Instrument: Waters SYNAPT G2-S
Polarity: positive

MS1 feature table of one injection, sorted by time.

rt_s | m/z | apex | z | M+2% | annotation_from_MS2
74 | 345.087 | 7.4e3 | - | - |
75 | 346.090 | 1.6e3 | 1 | - |
83 | 136.062 | 3.0e3 | 1 | - |
85 | 121.043 | 1.4e3 | 1 | - |
86 | 136.022 | 7.3e3 | 1 | 4 |
86 | 149.075 | 1.1e3 | - | - |
205 | 136.022 | 1.2e3 | - | - |
398 | 181.973 | 5.2e3 | 1 | 8 |
416 | 167.994 | 3.4e3 | - | - |
468 | 151.033 | 2.1e3 | 1 | - |
515 | 165.978 | 2.0e3 | - | - |
515 | 183.005 | 5.4e3 | 1 | 10 | C7H7N2S2+
515 | 225.015 | 4.4e3 | - | - |
515 | 207.005 | 2.0e3 | 1 | 11 |
605 | 269.020 | 1.4e3 | 1 | - |
633 | 183.004 | 5.8e3 | 1 | - | C7H7N2S2+
633 | 207.004 | 2.9e3 | - | - |
634 | 165.978 | 3.7e3 | 1 | - |
664 | 228.102 | 2.7e3 | - | - |
686 | 358.172 | 1.2e3 | - | - |
704 | 249.196 | 1.1e3 | - | - |
717 | 398.164 | 1.1e3 | - | - |
717 | 306.242 | 2.0e3 | 1 | - |
719 | 158.096 | 1.2e3 | - | - |
725 | 249.196 | 1.4e3 | - | - |
734 | 183.194 | 1.5e3 | - | - |
738 | 182.190 | 1.1e4 | - | - |
751 | 313.067 | 1.5e3 | - | - |
758 | 358.172 | 2.1e3 | - | - |
779 | 345.275 | 1.6e3 | 1 | - |
811 | 415.135 | 1.1e3 | - | - |
817 | 239.031 | 1.2e3 | 1 | - |
820 | 491.112 | 1.0e3 | - | - |
830 | 239.092 | 1.8e3 | - | - |
830 | 359.169 | 1.3e3 | - | - |
830 | 491.113 | 1.1e3 | - | - |
830 | 415.135 | 1.1e3 | 1 | - |
831 | 441.123 | 1.2e3 | 1 | - |
841 | 415.135 | 1.2e3 | - | - |
856 | 415.135 | 1.2e3 | - | - |
872 | 316.930 | 3.1e3 | 1 | - |
873 | 240.232 | 1.9e4 | 1 | 2 |
873 | 343.295 | 8.5e3 | 1 | 3 |
874 | 572.927 | 1.4e3 | 1 | 21 |
875 | 570.929 | 1.9e3 | - | - |
878 | 318.927 | 1.6e3 | - | - |
886 | 301.285 | 1.7e4 | 1 | - |
886 | 240.232 | 1.4e4 | 1 | - |
903 | 333.334 | 2.2e3 | 1 | - |
910 | 153.004 | 1.5e3 | - | - |
910 | 179.034 | 1.1e3 | - | - |
916 | 316.930 | 1.4e3 | 1 | - |
923 | 491.113 | 1.2e3 | - | - |
928 | 399.163 | 1.6e3 | - | - |
929 | 240.095 | 1.1e3 | 1 | - |
945 | 399.162 | 1.5e3 | - | - |
946 | 491.115 | 1.1e3 | - | - |
958 | 359.164 | 1.1e3 | - | - |
971 | 284.031 | 1.1e3 | 1 | - |
972 | 399.179 | 1.1e3 | 1 | - |
973 | 230.248 | 4.0e3 | 1 | - |
979 | 153.003 | 1.7e3 | 1 | - |
981 | 298.921 | 1.2e3 | - | - |
982 | 399.162 | 1.7e3 | - | - |
983 | 491.113 | 1.3e3 | - | - |
988 | 387.321 | 1.5e3 | 1 | 7 |
996 | 475.139 | 1.6e3 | - | - |
998 | 415.211 | 1.2e3 | - | - |
998 | 399.179 | 1.1e3 | 1 | - |
999 | 473.264 | 4.5e3 | 1 | 7 |
1006 | 435.147 | 1.7e3 | - | - |
1012 | 227.062 | 1.3e3 | - | - |
1013 | 315.053 | 1.3e3 | 1 | - |
1026 | 399.162 | 2.8e3 | - | - |
1035 | 413.337 | 1.7e3 | 1 | - |
1039 | 181.034 | 1.5e3 | 1 | 12 |
1040 | 268.263 | 5.5e3 | 1 | - |
1040 | 371.327 | 3.6e3 | 1 | - |
1046 | 399.166 | 1.3e3 | - | - |
1046 | 399.180 | 1.1e3 | 1 | - |
1047 | 149.060 | 1.2e3 | - | - |
1057 | 354.285 | 2.5e3 | 1 | - |
1058 | 329.316 | 6.1e3 | 1 | - |
1059 | 268.264 | 3.7e3 | 1 | - |
1066 | 389.196 | 1.1e3 | - | - |
1066 | 536.253 | 1.1e3 | 1 | 19 |
1073 | 413.136 | 1.5e4 | 1 | - |
1076 | 399.179 | 1.4e3 | - | - |
1084 | 415.135 | 2.4e3 | - | - |
1090 | 181.034 | 1.8e3 | - | - |
1092 | 377.181 | 1.2e3 | - | - |
1103 | 475.139 | 1.1e3 | - | - |
1106 | 377.184 | 1.2e3 | - | - |
1109 | 246.221 | 3.8e3 | 1 | - |
1113 | 297.097 | 1.2e3 | - | - |
1113 | 530.150 | 1.1e3 | - | - |
1115 | 319.284 | 3.4e3 | 1 | - |
1115 | 134.993 | 1.3e3 | - | - |
1123 | 373.185 | 1.2e3 | - | - |
1127 | 315.053 | 1.3e3 | 1 | - |
1129 | 415.135 | 2.4e3 | - | - |
1135 | 363.310 | 5.0e3 | 1 | - |
1135 | 380.337 | 2.2e3 | 1 | - |
1135 | 435.147 | 1.5e3 | - | - |
1145 | 399.162 | 3.1e3 | 1 | 6 |
1151 | 424.362 | 2.9e3 | 1 | - |
1151 | 407.336 | 2.2e3 | 1 | - |
1161 | 377.179 | 1.7e3 | - | - |
1163 | 468.388 | 4.8e3 | 1 | - |
1163 | 451.362 | 1.2e3 | 1 | - |
1173 | 512.415 | 9.0e3 | 1 | 7 |
1181 | 556.441 | 8.6e3 | 1 | 6 |
1181 | 399.325 | 1.4e3 | 1 | - |
1187 | 397.162 | 3.9e4 | - | - |
1187 | 600.467 | 6.0e3 | 1 | - |
1187 | 399.163 | 3.5e3 | - | - |
1187 | 258.279 | 1.9e3 | - | - |
1193 | 644.493 | 2.7e3 | 1 | - |
1193 | 297.097 | 1.1e3 | - | - |
1194 | 399.179 | 1.9e3 | - | - |
1199 | 688.519 | 1.6e3 | 1 | - |
1200 | 360.170 | 2.2e3 | - | - |
1200 | 221.081 | 1.1e3 | - | - |
1202 | 406.222 | 1.6e3 | - | - |
1207 | 196.030 | 1.2e3 | - | - |
1209 | 296.294 | 1.4e3 | - | - |
1210 | 375.201 | 2.0e3 | - | - |
1210 | 399.357 | 1.4e3 | 1 | - |
1210 | 241.089 | 1.3e3 | - | - |
1220 | 179.019 | 1.2e3 | - | - |
1220 | 195.014 | 2.9e3 | - | - |
1220 | 398.164 | 1.1e4 | - | - |
1220 | 392.207 | 6.5e3 | 1 | 9 |
1220 | 151.024 | 3.0e3 | - | - |
1220 | 255.065 | 1.5e3 | - | - |
1220 | 209.045 | 1.5e3 | - | - |
1223 | 255.050 | 1.4e3 | - | - |
1227 | 119.086 | 1.1e3 | - | - |
1229 | 357.170 | 1.5e5 | 1 | 9 |
1229 | 375.180 | 2.2e4 | 1 | 10 |
1229 | 371.185 | 2.1e4 | 1 | 11 |
1229 | 239.092 | 1.8e4 | 1 | 1 |
1229 | 339.159 | 1.1e4 | 1 | 8 |
1229 | 167.019 | 9.5e3 | - | - |
1229 | 179.034 | 7.0e3 | 1 | 58 |
1229 | 195.029 | 6.7e3 | - | - |
1229 | 153.003 | 5.5e3 | - | - |
1229 | 237.076 | 4.5e3 | - | - |
1229 | 251.092 | 3.9e3 | - | - |
1229 | 255.087 | 2.9e3 | - | - |
1229 | 389.196 | 2.5e3 | - | - |
1229 | 253.107 | 2.4e3 | 1 | - |
1229 | 269.102 | 2.4e3 | - | - |
1229 | 134.993 | 2.1e3 | - | - |
1229 | 719.443 | 1.5e3 | 2 | - |
1229 | 537.251 | 1.5e3 | - | - |
1229 | 197.044 | 1.2e3 | - | - |
1231 | 374.196 | 9.9e3 | - | - |
1231 | 675.417 | 4.7e3 | 2 | - |
1231 | 137.009 | 3.9e3 | - | - |
1231 | 697.430 | 2.5e3 | 2 | - |
1231 | 168.019 | 1.5e3 | - | - |
1231 | 213.040 | 1.4e3 | - | - |
1231 | 236.056 | 1.1e3 | - | - |
1234 | 653.404 | 5.8e3 | 2 | - |
1235 | 632.395 | 2.0e3 | - | - |
1236 | 609.378 | 7.4e3 | 1 | - |
1237 | 1156.696 | 8.1e3 | 1 | 22 |
1237 | 284.331 | 1.5e3 | - | - |
1237 | 763.468 | 1.1e3 | 2 | - |
1240 | 1112.671 | 6.3e3 | 1 | 16 |
1240 | 719.443 | 4.2e3 | 2 | - |
1240 | 565.353 | 3.1e3 | 2 | - |
1240 | 741.456 | 2.7e3 | 2 | - |
1242 | 1068.644 | 2.8e3 | - | - |
1242 | 415.135 | 1.8e3 | - | - |
1242 | 543.338 | 1.3e3 | - | - |
1244 | 675.417 | 9.3e3 | 2 | - |
1244 | 697.430 | 5.9e3 | 2 | - |
1244 | 383.278 | 1.2e3 | - | - |
1245 | 399.250 | 2.4e3 | 1 | - |
1245 | 488.357 | 1.6e3 | - | - |
1245 | 444.332 | 1.3e3 | - | - |
1245 | 654.907 | 1.2e3 | - | - |
1247 | 653.404 | 1.4e4 | 2 | - |
1249 | 631.391 | 1.8e4 | 2 | - |
1249 | 579.359 | 1.2e3 | - | - |
1250 | 609.378 | 2.5e4 | 2 | - |
1250 | 600.864 | 1.5e3 | 2 | - |
1253 | 1156.697 | 3.6e4 | 1 | 21 |
1253 | 587.365 | 2.1e4 | 2 | - |
1253 | 578.852 | 2.0e3 | 2 | - |
1254 | 1008.608 | 1.2e3 | - | - |
1255 | 556.838 | 2.1e3 | 2 | - |
1255 | 1112.671 | 4.9e4 | 1 | 19 |
1255 | 565.352 | 1.9e4 | 2 | - |
1255 | 1068.645 | 4.8e4 | 1 | 20 |
1255 | 543.339 | 1.3e4 | 2 | - |
1255 | 149.023 | 2.0e3 | 1 | - |
1255 | 534.826 | 1.9e3 | 2 | - |
1255 | 335.125 | 1.7e3 | 1 | - |
1255 | 964.580 | 1.5e3 | 1 | 17 |
1255 | 91.054 | 1.1e3 | - | - |
1257 | 1024.619 | 2.8e4 | 1 | 18 |
1258 | 521.827 | 2.7e3 | 2 | - |
1259 | 521.326 | 4.7e3 | - | - |
1259 | 499.313 | 1.5e3 | - | - |
1259 | 300.992 | 1.3e4 | - | - |
1260 | 980.592 | 1.3e4 | 1 | 17 |
1261 | 301.995 | 1.9e3 | - | - |
1261 | 480.205 | 1.8e3 | - | - |
1262 | 302.988 | 1.5e3 | - | - |
1263 | 936.566 | 5.5e3 | 1 | - |
1264 | 892.540 | 2.6e3 | 1 | - |
1266 | 591.216 | 2.1e3 | - | - |
1266 | 848.513 | 2.1e3 | 1 | 18 |
1268 | 804.488 | 1.3e3 | - | - |
1271 | 790.396 | 1.3e3 | - | - |
1276 | 789.394 | 2.5e3 | - | - |
1276 | 537.251 | 1.5e3 | - | - |
1276 | 435.146 | 1.2e3 | - | - |
1279 | 401.171 | 1.1e3 | 1 | - |
1280 | 347.315 | 1.5e3 | - | - |
1284 | 630.254 | 1.3e3 | - | - |
1286 | 480.205 | 1.4e3 | 1 | 23 |
1293 | 591.217 | 2.2e3 | - | - |
1301 | 391.341 | 1.5e3 | 1 | - |
1311 | 537.253 | 1.1e3 | 1 | 11 |
1314 | 575.243 | 1.8e3 | - | - |
1316 | 452.394 | 1.3e3 | 1 | - |
1316 | 590.399 | 1.2e3 | 1 | - |
1316 | 672.524 | 1.1e3 | 1 | - |
1317 | 568.384 | 1.1e3 | - | - |
1317 | 789.394 | 3.0e3 | - | - |
1317 | 592.219 | 1.2e3 | - | - |
1320 | 228.232 | 2.8e3 | - | - |
1320 | 568.387 | 1.3e3 | 2 | - |
1320 | 1118.735 | 1.2e3 | - | - |
1321 | 546.374 | 1.3e3 | 2 | - |
1322 | 1075.716 | 1.3e3 | - | - |
1322 | 1074.712 | 2.0e3 | - | - |
1323 | 546.372 | 1.4e3 | - | - |
1324 | 1030.685 | 1.9e3 | 1 | 25 |
1324 | 628.498 | 1.2e3 | - | - |
1324 | 524.359 | 1.1e3 | - | - |
1327 | 986.660 | 1.8e3 | - | - |
1329 | 631.255 | 1.1e3 | 1 | - |
1329 | 496.419 | 2.0e3 | 1 | - |
1332 | 630.253 | 1.8e3 | - | - |
1336 | 584.472 | 1.2e3 | - | - |
1337 | 669.194 | 1.3e3 | - | - |
1339 | 540.445 | 3.7e3 | 1 | 7 |
1342 | 722.502 | 1.1e3 | 1 | - |
1343 | 575.243 | 1.4e3 | 1 | - |
1346 | 584.472 | 2.9e3 | 1 | - |
1346 | 634.450 | 1.1e3 | - | - |
1350 | 590.424 | 1.3e3 | 1 | - |
1352 | 791.401 | 1.1e3 | - | - |
1352 | 546.399 | 1.3e3 | 1 | - |
1353 | 502.371 | 1.1e3 | - | - |
1353 | 628.498 | 2.3e3 | 1 | 13 |
1353 | 613.227 | 1.1e3 | - | - |
1354 | 849.361 | 1.3e3 | - | - |
1356 | 651.183 | 1.4e3 | - | - |
1356 | 829.264 | 1.3e3 | - | - |
1356 | 502.374 | 1.3e3 | - | - |
1357 | 672.524 | 1.2e3 | 1 | - |
1362 | 611.314 | 1.2e3 | - | - |
1363 | 415.156 | 1.1e3 | 1 | - |
1363 | 849.363 | 1.2e3 | - | - |
1364 | 287.237 | 1.1e3 | - | - |
1366 | 630.254 | 1.3e3 | - | - |
1370 | 213.240 | 1.2e3 | 1 | - |
1371 | 304.300 | 3.7e5 | 1 | 2 |
1371 | 212.237 | 5.9e3 | - | - |
1374 | 829.264 | 1.2e3 | - | - |
1381 | 791.390 | 1.1e3 | - | - |
1381 | 644.492 | 1.1e3 | 1 | - |
1383 | 592.219 | 1.4e3 | - | - |
1385 | 600.467 | 1.5e3 | - | - |
1385 | 537.251 | 1.5e3 | - | - |
1387 | 512.414 | 1.2e3 | - | - |
1387 | 556.441 | 1.2e3 | 1 | - |
1390 | 849.367 | 1.2e3 | - | - |
1398 | 360.362 | 1.6e3 | - | - |
1399 | 435.147 | 1.1e3 | 1 | - |
1401 | 639.396 | 1.6e3 | 2 | - |
1404 | 617.382 | 1.9e3 | 2 | - |
1405 | 850.362 | 1.2e3 | - | - |
1406 | 688.519 | 1.1e3 | - | - |
1407 | 595.369 | 2.0e3 | 2 | - |
1407 | 1172.706 | 3.0e3 | 1 | 31 |
1408 | 639.395 | 1.1e3 | 2 | - |
1409 | 360.362 | 1.6e3 | - | - |
1409 | 644.493 | 1.9e3 | - | - |
1409 | 573.357 | 1.6e3 | 2 | - |
1409 | 1129.684 | 4.2e3 | 1 | 9 |
1410 | 1128.680 | 6.1e3 | - | - |
1411 | 1086.656 | 1.3e3 | 1 | - |
1412 | 617.885 | 1.1e3 | - | - |
1412 | 1084.654 | 1.1e4 | 1 | 21 |
1412 | 600.466 | 2.6e3 | 1 | - |
1412 | 551.343 | 1.6e3 | 2 | - |
1412 | 809.336 | 1.3e3 | 1 | - |
1412 | 617.382 | 1.3e3 | - | - |
1415 | 556.440 | 2.6e3 | 1 | - |
1415 | 1172.705 | 1.9e3 | 1 | 30 |
1415 | 595.370 | 1.6e3 | - | - |
1416 | 1040.629 | 1.6e4 | 1 | 18 |
1418 | 512.415 | 3.2e3 | 1 | - |
1418 | 1128.681 | 3.2e3 | 1 | 29 |
1419 | 996.603 | 1.5e4 | 1 | 22 |
1419 | 573.358 | 1.3e3 | 2 | - |
1419 | 468.388 | 2.6e3 | 1 | - |
1419 | 451.362 | 1.1e3 | 1 | - |
1420 | 1085.658 | 3.3e3 | - | - |
1420 | 319.284 | 1.3e3 | 1 | - |
1420 | 551.343 | 1.1e3 | - | - |
1421 | 363.310 | 4.6e3 | 1 | - |
1421 | 407.336 | 2.6e3 | 1 | - |
1422 | 952.576 | 2.2e4 | 1 | 14 |
1422 | 424.362 | 1.3e3 | 1 | - |
1424 | 1040.629 | 1.0e4 | 1 | 18 |
1425 | 908.550 | 3.3e4 | 1 | 15 |
1426 | 830.264 | 1.1e3 | - | - |
1426 | 996.602 | 1.7e4 | 1 | 17 |
1426 | 413.135 | 1.3e3 | - | - |
1426 | 397.162 | 1.2e3 | 1 | - |
1428 | 864.524 | 3.3e4 | 1 | 13 |
1428 | 950.695 | 1.1e3 | - | - |
1431 | 952.576 | 1.7e4 | 1 | 16 |
1432 | 820.498 | 2.4e4 | 1 | 13 |
1433 | 715.331 | 1.4e3 | - | - |
1433 | 908.549 | 2.5e4 | 1 | 16 |
1433 | 776.471 | 1.7e4 | 1 | - |
1433 | 906.672 | 1.2e3 | - | - |
1434 | 778.478 | 2.3e3 | - | - |
1436 | 864.524 | 2.8e4 | 1 | 15 |
1437 | 732.445 | 9.4e3 | 1 | 13 |
1439 | 689.417 | 1.1e3 | - | - |
1439 | 820.498 | 2.5e4 | 1 | 13 |
1439 | 689.424 | 1.4e3 | - | - |
1440 | 688.419 | 3.3e3 | - | - |
1440 | 851.362 | 1.1e3 | - | - |
1443 | 776.471 | 1.7e4 | 1 | 11 |
1444 | 397.161 | 1.3e3 | - | - |
1445 | 791.396 | 2.0e3 | 1 | - |
1445 | 830.266 | 1.2e3 | 1 | 30 |
1445 | 734.451 | 1.1e3 | - | - |
1445 | 415.157 | 1.6e3 | - | - |
1446 | 732.445 | 9.8e3 | 1 | - |
1449 | 688.419 | 3.4e3 | 1 | 14 |
1449 | 851.363 | 1.1e3 | 1 | - |
1452 | 251.047 | 9.0e3 | 1 | 2 |
1452 | 644.392 | 1.4e3 | - | - |
1453 | 829.264 | 1.9e3 | - | - |
1457 | 397.162 | 1.3e3 | - | - |
1458 | 746.560 | 1.3e3 | 1 | - |
1459 | 851.363 | 1.1e3 | - | - |
1459 | 651.183 | 1.3e3 | 1 | 33 |
1459 | 612.316 | 1.2e3 | 1 | - |
1459 | 748.368 | 1.4e3 | - | - |
1462 | 702.534 | 1.9e3 | 1 | 8 |
1464 | 1087.408 | 1.1e3 | 1 | - |
1466 | 656.529 | 1.2e3 | - | - |
1469 | 708.231 | 1.2e3 | - | - |
1469 | 214.253 | 2.5e3 | 1 | - |
1473 | 526.430 | 2.4e3 | - | - |
1475 | 658.508 | 2.2e3 | - | - |
1476 | 482.404 | 1.9e3 | - | - |
1476 | 612.502 | 1.3e3 | - | - |
1477 | 966.691 | 1.2e3 | 1 | - |
1478 | 1137.008 | 1.1e3 | 2 | - |
1479 | 614.482 | 2.5e3 | 1 | 11 |
1479 | 922.666 | 1.5e3 | - | - |
1481 | 570.456 | 2.7e3 | - | - |
1481 | 611.313 | 2.2e3 | - | - |
1481 | 593.217 | 1.4e3 | - | - |
1481 | 851.358 | 1.2e3 | - | - |
1486 | 878.638 | 1.3e3 | 1 | 19 |
1487 | 1136.758 | 1.3e3 | - | - |
1487 | 715.327 | 1.2e3 | - | - |
1487 | 834.612 | 2.3e3 | 1 | 15 |
1487 | 748.368 | 1.4e3 | - | - |
1489 | 920.686 | 1.2e3 | 1 | - |
1489 | 59.061 | 1.2e3 | - | - |
1490 | 413.135 | 1.2e3 | - | - |
1490 | 748.371 | 1.1e3 | - | - |
1490 | 790.586 | 2.5e3 | 1 | - |
1490 | 568.476 | 1.7e3 | - | - |
1490 | 524.449 | 1.1e3 | - | - |
1492 | 390.123 | 1.1e3 | 1 | - |
1494 | 746.560 | 2.0e3 | 1 | 12 |
1496 | 524.451 | 1.8e3 | - | - |
1497 | 714.333 | 3.6e3 | - | - |
1497 | 791.396 | 2.5e3 | 1 | - |
1497 | 631.256 | 1.4e3 | 1 | - |
1498 | 849.361 | 4.2e3 | 1 | - |
1498 | 702.534 | 2.1e3 | 1 | - |
1498 | 358.171 | 1.3e3 | - | - |
